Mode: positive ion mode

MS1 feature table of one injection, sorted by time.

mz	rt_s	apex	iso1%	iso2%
282.273	934	5.6e1	-	-
716.513	934	4.8e1	-	-
579.538	934	1.0e2	-	-
612.527	934	1.0e2	-	-
445.314	934	8.9e1	-	-
600.443	934	6.9e1	-	-
582.471	934	5.7e1	-	-
434.353	934	5.0e1	-	-
704.498	934	3.8e1	-	-
652.536	934	3.5e1	-	-
401.276	935	9.5e1	-	-
557.457	935	7.9e1	-	-
587.512	935	7.8e1	-	-
609.587	935	6.7e1	-	-
455.422	935	6.2e1	-	-
394.337	935	5.8e1	-	-
554.429	935	5.7e1	-	-
500.493	935	5.4e1	-	-
273.162	935	5.3e1	-	-
716.535	935	4.2e1	-	-
666.660	935	3.8e1	-	-
313.236	935	3.3e1	-	-
596.585	935	1.1e2	-	-
505.436	935	9.0e1	-	-
476.408	935	8.3e1	-	-
527.409	935	7.5e1	-	-
619.575	935	7.3e1	-	-
411.344	935	6.4e1	-	-
408.354	935	5.7e1	-	-
286.903	935	4.6e1	-	-
453.771	935	4.5e1	-	-
141.956	935	4.4e1	-	-
291.245	935	4.4e1	-	-
103.957	935	4.4e1	-	-
677.623	935	4.4e1	-	-
427.381	935	4.3e1	-	-
790.570	935	4.2e1	-	-
713.611	935	4.1e1	-	-
621.415	935	4.0e1	-	-
600.530	936	1.1e2	-	-
626.552	936	9.4e1	-	-
531.450	936	8.3e1	-	-
746.534	936	7.4e1	-	-
501.399	936	6.4e1	-	-
568.457	936	6.3e1	-	-
654.570	936	5.7e1	-	-
486.379	936	4.8e1	-	-
707.458	936	4.6e1	-	-
313.230	936	4.3e1	-	-
639.633	936	4.2e1	-	-
393.309	936	4.1e1	-	-
457.329	936	3.9e1	-	-
419.327	936	3.3e1	-	-
365.287	936	3.3e1	-	-
507.452	936	1.4e2	-	-
584.482	936	1.2e2	-	-
396.331	936	9.2e1	-	-
585.489	936	7.8e1	-	-
638.622	936	7.7e1	-	-
623.594	936	7.4e1	-	-
437.366	936	6.0e1	-	-
397.328	936	5.7e1	-	-
666.648	936	5.3e1	-	-
429.301	936	5.0e1	-	-
653.529	936	4.9e1	-	-
663.637	936	4.7e1	-	-
353.275	936	4.2e1	-	-
156.992	936	3.7e1	-	-
521.475	937	1.3e2	-	-
581.563	937	9.5e1	-	-
436.375	937	7.0e1	-	-
661.623	937	5.4e1	-	-
657.493	937	5.0e1	-	-
660.469	937	4.6e1	-	-
406.329	937	4.0e1	-	-
353.281	937	3.4e1	-	-
438.379	937	1.2e2	-	-
519.454	937	9.8e1	-	-
401.281	937	8.7e1	36	-
357.252	937	6.9e1	-	-
472.472	937	4.7e1	-	-
367.305	937	3.5e1	-	-
539.520	938	1.1e2	-	-
628.538	938	1.1e2	-	-
421.341	938	6.8e1	-	-
391.283	938	6.8e1	-	-
473.354	938	6.7e1	-	-
379.294	938	6.4e1	-	-
569.555	938	6.0e1	-	-
704.666	938	5.6e1	-	-
619.408	938	5.6e1	-	-
645.584	938	5.3e1	-	-
500.506	938	5.1e1	-	-
428.410	938	4.2e1	-	-
399.298	938	4.0e1	-	-
582.567	938	1.3e2	-	-
495.450	938	1.2e2	-	-
517.431	938	7.8e1	-	-
635.595	938	7.4e1	-	-
384.339	938	5.8e1	-	-
597.587	938	5.0e1	-	-
740.642	938	3.8e1	-	-
511.372	938	3.6e1	-	-
686.160	938	3.2e1	-	-
339.265	938	3.2e1	-	-
464.403	939	1.0e2	-	-
545.465	939	9.3e1	-	-
501.391	939	5.6e1	-	-
500.400	939	5.1e1	-	-
659.473	939	5.1e1	-	-
412.372	939	4.4e1	-	-
663.617	939	4.4e1	-	-
692.674	939	4.1e1	-	-
341.275	939	3.8e1	-	-
678.229	939	3.6e1	-	-
385.267	939	3.2e1	-	-
575.513	939	1.2e2	-	-
141.984	939	1.2e2	-	-
646.601	939	1.1e2	-	-
533.462	939	1.1e2	-	-
674.619	939	8.4e1	57	-
447.346	939	7.8e1	-	-
488.402	939	7.6e1	-	-
616.437	939	6.4e1	-	-
652.638	939	6.3e1	-	-
649.622	939	5.7e1	-	-
165.990	939	4.2e1	-	-
393.313	939	3.7e1	-	-
431.315	939	3.4e1	-	-
618.576	940	1.3e2	-	-
464.410	940	9.7e1	-	-
528.537	940	5.7e1	-	-
688.635	940	5.5e1	-	-
641.551	940	5.4e1	-	-
377.303	940	4.8e1	-	-
790.556	940	4.1e1	64	-
610.164	940	3.2e1	-	-
591.537	940	1.1e2	-	-
503.413	940	7.9e1	-	-
489.397	940	7.6e1	-	-
436.369	940	7.1e1	-	-
408.347	940	6.4e1	-	-
486.483	940	5.8e1	-	-
349.273	940	4.2e1	-	-
744.543	940	4.1e1	-	-
658.490	941	1.1e2	-	-
612.519	941	1.1e2	-	-
638.629	941	9.7e1	-	-
485.372	941	9.3e1	-	-
609.589	941	7.6e1	-	-
585.488	941	7.5e1	-	-
443.326	941	7.1e1	-	-
449.373	941	6.9e1	-	-
647.610	941	6.2e1	-	-
540.413	941	5.9e1	-	-
397.335	941	5.5e1	-	-
726.627	941	4.4e1	-	-
365.281	941	3.8e1	-	-
302.889	941	3.6e1	-	-
452.399	941	1.3e2	-	-
410.340	941	1.1e2	-	-
443.333	941	7.6e1	-	-
515.416	941	7.0e1	-	-
672.614	941	6.9e1	-	-
499.492	941	6.4e1	-	-
569.565	941	6.0e1	-	-
286.903	941	5.2e1	-	-
353.284	941	5.1e1	-	-
751.492	941	4.3e1	-	-
556.440	942	1.4e2	-	-
467.424	942	8.2e1	-	-
513.496	942	7.7e1	-	-
485.472	942	7.2e1	-	-
629.547	942	6.9e1	-	-
425.363	942	6.2e1	-	-
499.388	942	5.3e1	-	-
597.602	942	4.8e1	-	-
460.374	942	4.8e1	-	-
499.481	942	7.3e1	-	-
488.408	942	6.0e1	-	-
597.471	942	6.0e1	-	-
707.475	942	4.9e1	-	-
716.680	942	4.6e1	-	-
630.450	942	4.1e1	-	-
587.507	943	1.0e2	-	-
541.528	943	8.8e1	-	-
686.617	943	7.2e1	-	-
442.425	943	6.4e1	-	-
542.543	943	6.0e1	-	-
703.513	943	5.2e1	-	-
427.375	943	4.7e1	-	-
420.347	943	4.2e1	-	-
368.306	943	3.4e1	-	-
542.422	943	1.1e2	-	-
481.438	943	1.0e2	-	-
619.567	943	7.7e1	-	-
568.443	943	7.0e1	-	-
540.425	943	6.7e1	-	-
435.352	943	6.5e1	-	-
461.363	943	6.1e1	-	-
